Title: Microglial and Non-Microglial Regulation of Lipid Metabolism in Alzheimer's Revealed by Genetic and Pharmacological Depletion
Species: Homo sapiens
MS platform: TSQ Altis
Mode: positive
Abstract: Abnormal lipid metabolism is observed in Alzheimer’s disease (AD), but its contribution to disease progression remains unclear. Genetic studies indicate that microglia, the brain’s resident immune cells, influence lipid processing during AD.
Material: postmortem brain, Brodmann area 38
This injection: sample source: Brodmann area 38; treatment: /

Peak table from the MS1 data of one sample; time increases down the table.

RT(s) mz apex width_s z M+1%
5 638.4 2.8e5 4 - -
6 833.9 3.1e5 6 - -
6 541.7 2.3e5 11 - -
7 609.7 3.1e5 11 - -
7 891.6 2.6e5 22 - -
7 710.8 2.4e5 5 - -
8 577.9 2.5e5 7 - -
8 504.2 1.6e5 5 - -
9 529.9 3.6e5 21 - -
9 671.1 3.3e5 9 - -
10 714.8 3.5e5 6 - -
10 836.8 2.7e5 7 - -
10 960.4 1.5e5 5 - -
11 566.0 2.9e5 10 - -
11 537.6 2.6e5 11 - -
11 533.6 2.5e5 9 - -
11 528.0 2.5e5 6 - -
11 875.3 1.9e5 8 - -
12 536.9 2.9e5 5 - -
12 905.9 2.2e5 11 - -
13 547.8 2.7e5 12 - -
14 628.1 3.8e5 13 - -
14 596.9 3.5e5 12 - -
14 743.1 3.4e5 8 - -
14 825.5 3.4e5 13 - -
14 552.4 2.0e5 13 - -
15 892.7 3.6e5 7 - -
15 575.9 3.6e5 7 - -
15 516.4 2.9e5 10 - -
15 514.8 2.5e5 8 - -
15 919.9 2.5e5 16 - -
15 540.7 2.4e5 8 - -
17 620.2 3.3e5 9 - -
17 934.9 2.8e5 15 - -
18 560.4 3.2e5 8 - -
18 897.0 2.9e5 12 - -
18 874.2 2.8e5 13 - -
18 866.3 2.4e5 11 - -
19 957.5 3.8e5 14 - -
19 516.9 2.9e5 12 - -
19 531.9 2.5e5 24 - -
19 880.1 2.3e5 16 - -
19 873.4 2.0e5 5 - -
20 558.0 3.7e5 17 - -
20 584.0 3.6e5 7 - -
20 672.8 3.3e5 4 - -
20 549.0 3.0e5 21 - -
21 716.9 3.1e5 14 - -
21 936.2 2.6e5 10 - -
22 904.7 3.6e5 9 - -
22 877.5 3.0e5 16 - -
22 541.8 2.8e5 16 - -
22 577.9 2.7e5 10 - -
22 932.4 2.6e5 8 - -
22 988.0 2.5e5 18 - -
23 526.9 3.6e5 26 - -
23 837.1 3.3e5 5 - -
23 872.0 3.1e5 20 - -
23 939.5 2.8e5 26 - -
23 918.8 2.4e5 21 - -
23 982.8 2.4e5 15 - -
23 920.5 2.3e5 15 - -
23 955.1 1.9e5 10 - -
24 512.4 3.7e5 15 - -
24 580.4 3.6e5 25 - -
24 865.1 3.3e5 11 - -
24 667.6 3.0e5 27 - -
24 700.0 2.9e5 7 - -
24 995.8 1.8e5 21 - -
25 554.6 3.3e5 29 - -
25 997.7 3.3e5 28 - -
25 879.7 3.3e5 7 - -
25 927.6 3.2e5 10 - -
25 861.1 2.9e5 8 - -
26 914.1 3.7e5 10 - -
26 575.9 3.2e5 7 - -
26 544.0 3.0e5 17 - -
26 534.1 2.6e5 17 - -
26 539.9 2.4e5 13 - -
26 827.1 2.2e5 10 - -
26 950.6 2.1e5 6 - -
27 547.7 3.4e5 7 - -
27 871.1 3.3e5 20 - -
27 968.4 2.9e5 32 - -
27 546.1 2.7e5 25 - -
27 895.5 2.6e5 9 - -
27 968.7 2.2e5 20 - -
28 551.4 3.8e5 10 - -
28 809.0 3.4e5 8 - -
28 857.1 3.4e5 8 1 72
28 845.3 2.9e5 6 - -
28 971.4 2.8e5 16 - -
28 516.2 2.8e5 36 - -
28 507.2 2.2e5 12 - -
29 901.9 3.3e5 21 - -
29 932.9 2.7e5 17 - -
29 988.8 2.4e5 15 1 89
29 977.6 2.4e5 24 - -
30 941.1 3.6e5 33 - -
30 961.2 2.5e5 8 - -
